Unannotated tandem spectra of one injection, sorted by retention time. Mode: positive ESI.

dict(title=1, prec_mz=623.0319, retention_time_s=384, mz=[623.0320,540.0060,477.9893,558.0174,475.9928,455.9887,393.9691,331.9536,413.9771,415.9726], intensity=[100.0,78.3,31.0,27.2,17.5,16.2,14.3,10.8,10.1,8.8])

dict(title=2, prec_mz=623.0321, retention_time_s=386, mz=[623.0322,540.0059,477.9893,558.0161,475.9930,393.9712,455.9869,413.9772,415.9728,541.0089], intensity=[100.0,73.4,30.4,28.6,19.2,16.0,15.4,11.2,10.5,10.3])

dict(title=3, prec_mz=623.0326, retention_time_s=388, mz=[623.0316,540.0066,477.9882,558.0169,475.9948,393.9704,455.9885,413.9776,415.9720,331.9536], intensity=[100.0,84.4,31.9,29.4,18.6,14.9,13.2,10.3,10.1,9.9])

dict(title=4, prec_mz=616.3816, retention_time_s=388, mz=[616.3843,560.3226,561.3339,540.0020,562.3438,244.1355,535.3297], intensity=[100.0,10.2,3.5,2.9,2.3,2.2,2.0])

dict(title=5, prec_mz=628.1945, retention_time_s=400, mz=[355.0698,299.0615,223.0632,285.0092,356.0713,225.0445,359.0289,357.0686,371.1018,300.0645], intensity=[100.0,66.7,66.0,50.9,35.3,29.7,27.8,20.8,17.3,14.9])

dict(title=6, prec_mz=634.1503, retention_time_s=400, mz=[634.1511,357.0750,299.0628,223.0685,287.0056,359.0630,358.0678,300.0643,356.0648,301.0630], intensity=[100.0,19.5,16.5,13.6,12.8,12.7,12.6,11.7,9.6,9.1])

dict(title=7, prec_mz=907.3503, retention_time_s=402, mz=[907.3509,887.3832,740.5244], intensity=[100.0,0.6,0.5])

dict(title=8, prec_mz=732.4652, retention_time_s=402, mz=[732.4655,730.4510,676.4002,589.5155,677.4048,590.5249,674.3953,563.4984,620.3369,678.4176], intensity=[100.0,12.1,4.9,3.8,2.0,2.0,0.9,0.8,0.7,0.6])

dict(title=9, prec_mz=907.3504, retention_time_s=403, mz=[907.3510,740.5206,164.0087,762.4912,515.1966,577.5145,697.4708], intensity=[100.0,2.7,1.5,0.9,0.8,0.7,0.6])

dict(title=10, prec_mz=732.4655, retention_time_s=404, mz=[732.4656,730.4513,589.5151,676.4030,590.5325,674.3978,591.5258,677.4052,563.5166,602.3328], intensity=[100.0,51.1,17.3,7.3,4.8,3.9,3.7,2.4,1.9,1.7])

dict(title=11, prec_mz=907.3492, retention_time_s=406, mz=[907.3506,740.5208,164.0086,741.5266,762.5043,577.5173,697.4728,599.5076], intensity=[100.0,10.1,8.6,6.0,5.2,3.8,3.6,3.3])

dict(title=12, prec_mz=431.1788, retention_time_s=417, mz=[431.1790,429.3177,415.1482,416.1464,417.1588], intensity=[100.0,36.7,8.4,4.3,4.2])

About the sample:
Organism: Escherichia coli
Instrument: impact HD
Sample: extract: methanol-water (4:1)
Study: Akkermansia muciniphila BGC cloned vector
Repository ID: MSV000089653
